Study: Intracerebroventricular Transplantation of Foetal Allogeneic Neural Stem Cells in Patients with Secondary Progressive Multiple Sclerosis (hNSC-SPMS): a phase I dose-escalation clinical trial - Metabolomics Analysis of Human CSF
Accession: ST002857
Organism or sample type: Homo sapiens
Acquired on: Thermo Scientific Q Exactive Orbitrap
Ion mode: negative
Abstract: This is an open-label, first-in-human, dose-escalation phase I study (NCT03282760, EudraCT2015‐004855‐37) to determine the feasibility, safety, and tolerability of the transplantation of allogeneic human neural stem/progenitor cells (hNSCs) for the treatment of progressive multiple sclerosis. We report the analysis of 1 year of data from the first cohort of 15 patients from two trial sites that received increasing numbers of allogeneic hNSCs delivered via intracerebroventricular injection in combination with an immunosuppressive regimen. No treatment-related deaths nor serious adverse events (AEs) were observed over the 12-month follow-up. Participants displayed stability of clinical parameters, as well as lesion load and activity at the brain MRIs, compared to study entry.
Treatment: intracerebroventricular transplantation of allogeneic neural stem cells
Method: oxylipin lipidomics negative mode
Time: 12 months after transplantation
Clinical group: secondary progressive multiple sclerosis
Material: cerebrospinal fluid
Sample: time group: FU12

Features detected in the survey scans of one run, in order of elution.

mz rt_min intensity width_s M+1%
795.3759 4.20 2.8e4 3 -
385.3076 4.20 2.7e4 2 -
292.9954 4.21 3.6e4 2 -
391.2703 4.21 2.4e4 2 -
333.1366 4.22 2.4e5 3 17
425.0534 4.22 2.0e5 3 31
223.3770 4.22 8.0e4 2 -
435.0820 4.22 7.9e4 3 39
479.1082 4.22 3.9e4 3 -
222.6833 4.22 2.8e4 5 -
222.6793 4.23 7.7e4 2 -
226.9866 4.23 7.4e4 2 -
233.0281 4.23 4.7e4 2 -
367.0141 4.23 4.3e4 3 -
323.1065 4.23 4.1e4 3 -
351.0517 4.23 4.0e4 3 -
269.0342 4.23 3.7e4 2 -
439.0538 4.23 3.6e4 1 -
255.1347 4.23 2.1e4 19 -
349.0553 4.23 8.7e4 3 -
240.0637 4.23 8.0e4 3 -
283.0860 4.23 7.9e4 3 -
291.0161 4.23 7.8e4 2 -
319.1225 4.24 2.4e4 7 -
383.2416 4.24 1.7e5 2 21
451.2294 4.24 3.0e4 2 -
173.0297 4.24 2.4e4 19 -
366.1437 4.24 2.0e4 6 -
446.3490 4.25 2.6e4 2 -
373.2130 4.25 2.5e4 2 -
351.2309 4.25 2.1e4 2 -
559.3853 4.26 6.9e4 4 41
284.9744 4.26 6.7e4 5 -
499.0723 4.27 2.3e5 2 36
509.1006 4.27 1.7e5 2 41
463.0957 4.27 1.6e5 2 30
313.2386 4.27 8.4e4 3 17
365.1404 4.27 7.3e4 6 -
242.0377 4.27 6.6e4 4 -
553.1272 4.27 5.4e4 2 43
243.0356 4.27 5.1e4 2 -
204.9399 4.27 2.4e4 20 -
389.2550 4.27 2.1e4 2 -
503.0667 4.27 2.1e4 4 -
355.1117 4.28 2.1e4 6 -
375.0246 4.28 1.2e5 5 31
393.1048 4.28 3.1e4 4 -
441.0329 4.28 2.8e4 2 -
436.9704 4.29 9.3e4 2 29
409.0221 4.29 7.3e4 3 27
595.0084 4.29 3.3e4 2 50
377.0389 4.29 2.8e4 3 -
391.2705 4.29 2.2e4 2 -
527.0207 4.30 2.9e5 3 45
167.0192 4.30 2.5e5 4 -
297.2436 4.30 2.5e5 3 19
311.2230 4.30 1.0e5 2 17
573.0262 4.30 8.4e4 2 39
240.0637 4.30 5.8e4 4 -
562.9973 4.30 3.8e4 2 52
171.1381 4.30 2.6e4 4 -
359.0112 4.30 2.5e4 5 -
509.0093 4.30 2.3e4 3 -
365.2310 4.30 2.2e4 3 -
404.3382 4.30 1.2e5 2 22
223.3766 4.30 6.0e4 4 -
485.0202 4.30 5.7e4 2 37
299.2230 4.30 5.4e4 2 -
195.0144 4.30 3.8e4 2 -
168.0188 4.30 3.1e4 4 -
499.0204 4.30 2.2e4 2 -
282.9949 4.31 1.1e5 4 -
307.0472 4.31 6.0e4 2 -
277.1841 4.31 3.7e4 6 -
365.0347 4.31 3.6e4 2 -
283.9943 4.31 2.2e4 3 -
433.0120 4.32 4.0e4 2 -
479.0175 4.32 3.5e4 2 -
525.0412 4.33 4.0e4 3 41
541.0364 4.33 2.0e4 3 -
300.0255 4.33 2.8e5 7 -
415.3180 4.33 8.1e4 3 28
425.0536 4.33 6.0e4 5 -
363.0771 4.33 4.0e4 2 -
472.3391 4.33 2.5e4 2 -
416.0022 4.33 2.2e4 3 -
434.9918 4.33 2.2e4 2 -
317.0715 4.34 2.0e5 2 10
313.6566 4.34 1.5e5 2 26
627.1644 4.34 1.4e5 2 48
387.0971 4.34 1.1e5 2 -
269.0339 4.34 8.8e4 3 -
381.0539 4.34 5.4e4 3 -
403.1104 4.34 5.4e4 3 -
519.1030 4.34 5.2e4 2 -
558.0173 4.34 3.6e4 3 -
318.9804 4.34 3.5e4 2 -
292.9951 4.34 3.1e4 4 -
413.0030 4.34 2.8e4 3 -
353.0489 4.34 2.5e4 3 -
382.0534 4.34 2.4e4 2 -
415.0038 4.34 2.1e4 3 -
458.0011 4.34 2.0e4 4 -
312.5008 4.35 8.7e4 4 -
459.0070 4.35 6.4e4 2 24
517.0460 4.35 5.1e4 3 -
519.0437 4.35 3.8e4 2 -
437.0246 4.35 3.3e4 3 -
291.1605 4.35 3.0e4 5 -
518.0468 4.35 2.9e4 2 -
222.6830 4.35 2.7e4 3 -
302.0228 4.35 2.7e4 5 -
463.0592 4.35 1.4e5 3 33
527.0749 4.35 3.0e4 2 -
456.3449 4.35 2.4e4 2 -
409.2727 4.36 1.1e5 2 21
326.1875 4.36 3.2e4 14 -
785.5064 4.36 2.2e4 2 -
521.0827 4.36 2.2e5 3 45
301.0232 4.36 2.0e5 7 -
585.0990 4.36 9.3e4 3 44
575.0700 4.36 8.3e4 2 38
373.1845 4.36 4.0e4 2 -
367.0141 4.36 3.3e4 2 -
427.0500 4.36 2.7e4 6 -
629.1247 4.36 2.6e4 2 -
226.9866 4.37 4.7e4 4 -
407.2571 4.38 1.1e5 3 24
436.0824 4.38 5.0e4 1 -
225.0071 4.39 3.1e5 6 -
377.2729 4.39 3.0e5 30 -
357.0137 4.39 2.8e5 3 33
165.8150 4.39 1.4e5 3 -
213.0424 4.39 7.2e4 2 -
449.0609 4.39 5.7e4 6 -
166.2629 4.40 3.1e5 1 -
168.0189 4.40 2.6e5 2 -
153.0019 4.40 2.4e5 3 -
632.0357 4.40 1.8e5 3 -
193.0351 4.40 1.5e5 2 -
152.9671 4.40 1.4e5 3 -
477.1289 4.40 1.3e5 3 -
166.8105 4.40 1.2e5 3 -
212.0453 4.40 1.1e5 3 -
358.9931 4.40 1.1e5 2 -
301.0056 4.40 9.0e4 3 -
195.0144 4.40 7.5e4 3 -
154.0863 4.40 6.6e4 5 -
731.1766 4.40 6.6e4 3 -
730.1791 4.40 6.5e4 3 -
143.0452 4.40 6.0e4 3 -
119.9607 4.40 5.9e4 3 -
427.0674 4.40 1.5e5 4 -
164.5871 4.40 1.1e5 2 -
166.7749 4.40 1.0e5 3 -
233.0279 4.40 8.4e4 4 -
455.0719 4.40 7.3e4 4 -
132.9759 4.40 6.5e4 4 -
233.0153 4.40 5.2e4 4 -
169.0156 4.41 1.5e5 3 -
179.0190 4.41 1.5e5 3 -
136.9720 4.41 1.2e5 3 -
136.0467 4.41 7.6e4 3 -
101.9323 4.41 6.3e4 4 -
151.9873 4.41 1.1e5 3 -
446.0850 4.41 8.4e4 3 -
393.1044 4.41 8.3e4 4 -
505.0515 4.41 6.3e4 8 -
633.0365 4.41 5.5e4 3 -
299.2587 4.41 5.2e4 6 -
221.1542 4.42 2.6e5 3 -
224.0314 4.42 1.8e5 9 -
451.0226 4.42 6.5e4 1 -
449.2543 4.42 6.4e4 2 -
499.0900 4.42 4.4e4 2 -
327.2540 4.43 3.1e5 2 27
250.1446 4.43 1.2e5 2 20
159.8928 4.43 6.3e4 2 -
125.0343 4.43 3.1e4 2 -
133.0394 4.43 2.3e4 2 -
635.0372 4.44 1.3e5 2 51
523.0613 4.44 9.0e4 2 -
378.2755 4.44 4.9e4 2 -
227.1646 4.44 3.8e4 1 -
411.1575 4.44 3.5e4 2 -
132.0554 4.44 2.3e4 2 -
645.0660 4.45 2.5e5 3 46
240.0638 4.45 6.1e4 2 -
168.1021 4.45 4.5e4 1 -
409.2725 4.45 4.4e4 2 -
380.1590 4.45 4.1e4 2 -
128.0341 4.45 3.4e4 2 -
289.9368 4.45 2.4e4 1 -
137.0263 4.45 1.1e5 2 -
146.9820 4.45 5.7e4 24 -
138.0548 4.45 2.7e4 2 -
199.1334 4.46 5.3e4 23 -
452.0722 4.46 2.7e5 3 28
379.1558 4.46 2.2e5 7 -
457.0510 4.46 1.3e5 3 -
180.9723 4.46 1.1e5 4 -
145.0495 4.46 6.2e4 6 -
659.0275 4.46 5.8e4 1 -
215.0094 4.46 4.9e4 6 -
114.9327 4.46 4.4e4 10 -
118.9256 4.46 4.1e4 10 -
160.9728 4.46 3.1e4 4 -
232.9244 4.47 3.0e5 2 -
226.9864 4.47 2.5e5 2 -
477.0928 4.47 2.4e5 3 -
360.0832 4.47 2.1e5 3 -
434.1411 4.47 2.1e5 2 -
689.1105 4.47 2.0e5 2 -
491.9987 4.47 1.9e5 3 -
301.0055 4.47 1.9e5 3 -
274.9716 4.47 1.8e5 2 -
389.2773 4.47 1.7e5 2 -
762.1504 4.47 1.5e5 2 73
527.0200 4.47 1.3e5 2 47
363.0422 4.47 1.1e5 3 -
467.0541 4.47 1.1e5 1 -
583.4328 4.47 1.1e5 4 -
306.9611 4.47 1.1e5 2 -
388.8653 4.47 9.4e4 2 -
491.0897 4.47 9.1e4 3 -
483.0592 4.47 8.6e4 3 -
287.0444 4.47 8.4e4 3 -
417.0709 4.47 8.2e4 4 -
525.0540 4.47 7.9e4 3 -
128.9583 4.47 6.9e4 2 -
507.1039 4.47 6.0e4 2 -
302.0228 4.47 6.0e4 3 -
530.0032 4.47 5.2e4 4 -
505.1246 4.47 4.7e4 4 -
535.1341 4.47 4.6e4 3 -
503.0492 4.47 4.4e4 4 -
266.9625 4.47 4.4e4 3 -
185.0813 4.47 3.9e4 6 -
347.0115 4.47 2.9e5 2 -
539.0940 4.47 2.9e5 2 30
701.2524 4.47 2.8e5 2 62
503.0690 4.47 2.6e5 3 31
465.0922 4.47 2.4e5 3 35
208.9750 4.47 2.4e5 3 -
465.0551 4.47 2.1e5 2 -
350.9704 4.47 2.0e5 2 -
761.1504 4.47 1.8e5 2 -
305.9638 4.47 1.7e5 2 -
434.1297 4.47 1.5e5 2 -
492.9973 4.47 1.4e5 3 50
488.1079 4.47 1.3e5 3 -
487.0538 4.47 1.1e5 3 -
244.9972 4.47 1.0e5 2 -
718.1056 4.47 9.4e4 1 -
691.1081 4.47 8.3e4 2 -
473.0295 4.47 8.3e4 3 -
653.0881 4.47 7.5e4 2 -
667.0479 4.47 7.1e4 3 -
491.1072 4.47 6.4e4 3 -
369.1271 4.47 6.4e4 7 -
465.1104 4.47 5.9e4 13 -
534.9658 4.47 5.7e4 2 -
102.7793 4.47 4.8e4 2 -
555.1045 4.47 4.7e4 3 -
474.0938 4.47 4.5e4 3 -
159.0653 4.47 4.4e4 5 -
485.0551 4.47 4.3e4 2 -
142.9951 4.47 2.8e4 5 -
507.1390 4.48 1.4e5 4 28
361.0810 4.48 1.2e5 3 -
717.1051 4.48 1.1e5 2 -
433.0127 4.48 1.1e5 4 -
469.0438 4.48 9.1e4 2 -
171.0265 4.48 8.8e4 23 -
489.1094 4.48 6.9e4 3 -
313.1748 4.48 6.9e4 7 -
302.9851 4.48 6.3e4 4 -
421.0310 4.48 5.3e4 5 -
201.1126 4.48 3.5e4 4 -
501.0512 4.48 1.3e5 4 -
179.0707 4.48 2.9e4 3 -
443.0123 4.49 5.6e4 2 -
431.1238 4.49 5.3e4 4 -
102.9554 4.49 5.3e4 5 -
478.0930 4.49 4.9e4 3 -
594.1230 4.49 3.3e4 18 -
161.0447 4.49 2.8e4 2 -
523.0616 4.50 1.7e5 2 35
397.2259 4.50 1.5e5 2 -
569.0668 4.50 6.9e4 4 -
313.2384 4.50 6.9e4 2 -
731.1772 4.50 3.9e4 17 -
433.0302 4.50 2.7e4 3 -
323.1687 4.50 2.7e4 4 -
146.9602 4.50 2.5e4 14 -
360.9723 4.50 2.2e4 2 -
451.0228 4.51 8.6e4 2 -
441.2518 4.51 6.6e4 2 -
729.4793 4.51 3.8e4 2 45
105.0444 4.51 3.5e4 8 -
216.1237 4.51 2.8e4 19 -
447.0642 4.51 2.8e5 5 39
493.0705 4.51 4.9e4 5 -
479.0180 4.51 3.0e4 2 -
409.0215 4.52 9.4e4 5 -
657.1580 4.52 6.3e4 19 42
463.0773 4.52 5.3e4 2 -
411.0195 4.52 4.5e4 3 -
423.0444 4.52 4.3e4 2 -
159.1017 4.52 2.6e4 18 -
389.8782 4.52 6.3e4 2 -
313.0430 4.52 3.6e4 5 -
165.2611 4.53 9.7e4 2 -
223.3756 4.53 3.2e4 3 -
164.8210 4.53 3.9e4 3 -
588.3307 4.53 3.0e4 2 -
222.6791 4.53 2.3e4 2 -
165.2632 4.54 4.0e4 3 -
327.0941 4.54 3.7e4 2 -
619.2885 4.54 3.5e4 2 -
291.2002 4.54 3.5e4 4 -
227.1649 4.54 3.1e4 19 -
128.0341 4.54 3.1e4 19 -
314.1680 4.54 2.9e4 4 -
138.0549 4.54 2.8e4 19 -
163.0867 4.54 2.3e4 17 -
127.0388 4.54 2.0e4 17 -
243.1601 4.54 2.0e4 17 -
341.2696 4.55 6.9e4 3 18
126.0548 4.55 5.8e4 23 -
345.1320 4.55 5.7e4 3 -
378.2762 4.55 5.6e4 18 -
160.8918 4.55 3.9e4 19 -
499.0718 4.55 3.3e4 3 -
525.0406 4.55 4.2e4 3 52
612.3309 4.55 3.8e4 3 -
789.4228 4.55 2.3e4 3 55
358.9935 4.56 5.8e4 4 -
229.1807 4.56 2.2e4 3 -
485.0203 4.57 3.9e4 2 -
306.1793 4.57 3.8e4 8 -
564.3308 4.57 2.9e4 2 -
249.9780 4.57 2.6e4 19 -
487.0173 4.57 2.2e4 2 -
431.3165 4.57 3.2e4 2 -
405.0350 4.57 2.8e4 4 -
179.0556 4.57 2.7e4 3 -
153.1023 4.57 2.4e4 18 -
477.3225 4.57 2.2e4 2 -
407.2571 4.58 1.6e5 2 20
409.2727 4.59 8.9e4 3 23
164.0821 4.59 2.8e4 19 -
298.2469 4.59 2.0e4 13 -
305.1759 4.60 2.0e5 8 -
503.2863 4.60 3.5e4 2 -
307.0472 4.61 4.1e4 6 -
583.4331 4.61 2.7e4 3 -
373.1631 4.61 2.6e4 6 -
159.8929 4.61 4.2e4 18 -
424.0746 4.61 3.6e4 3 -
233.0280 4.61 3.0e4 4 -
291.0162 4.61 2.6e4 4 -
199.1697 4.61 2.3e4 6 -
407.1453 4.62 1.6e5 2 22
588.3310 4.62 1.6e5 2 30
300.0429 4.62 1.3e5 3 -
316.0569 4.62 7.1e4 3 -
425.0712 4.62 6.5e4 3 24
317.0542 4.62 5.0e4 3 -
524.2784 4.62 4.9e4 2 -
365.0346 4.62 3.1e4 2 -
243.1964 4.63 1.1e5 2 14
433.0120 4.63 8.4e4 5 33
301.0408 4.63 3.7e4 3 -
270.2155 4.63 2.4e4 5 -
479.0176 4.63 6.5e4 2 29
564.3577 4.63 2.5e4 2 -
645.0661 4.64 2.8e5 2 52
418.9586 4.64 1.4e5 2 32
667.0485 4.64 1.4e5 2 61
759.0437 4.64 7.9e4 3 72
576.9972 4.64 6.7e4 2 43
662.0561 4.64 4.6e4 2 44
713.0530 4.64 4.1e4 2 55
269.1509 4.64 2.4e4 16 -
159.0085 4.64 2.3e4 3 -
127.0367 4.64 2.2e4 18 -
735.0356 4.64 2.2e4 2 -
124.0392 4.64 2.1e4 18 -
323.1899 4.64 1.7e5 3 17
689.0927 4.64 9.6e4 2 51
205.1592 4.64 6.8e4 2 -
581.0498 4.64 5.3e4 3 43
683.0928 4.64 3.9e4 2 54
256.2362 4.64 2.3e4 18 -
569.0681 4.64 2.3e4 4 -
335.1900 4.66 1.0e5 3 22
165.2613 4.66 4.6e4 2 -
107.0237 4.66 2.5e4 18 -
204.9399 4.66 2.3e4 18 -
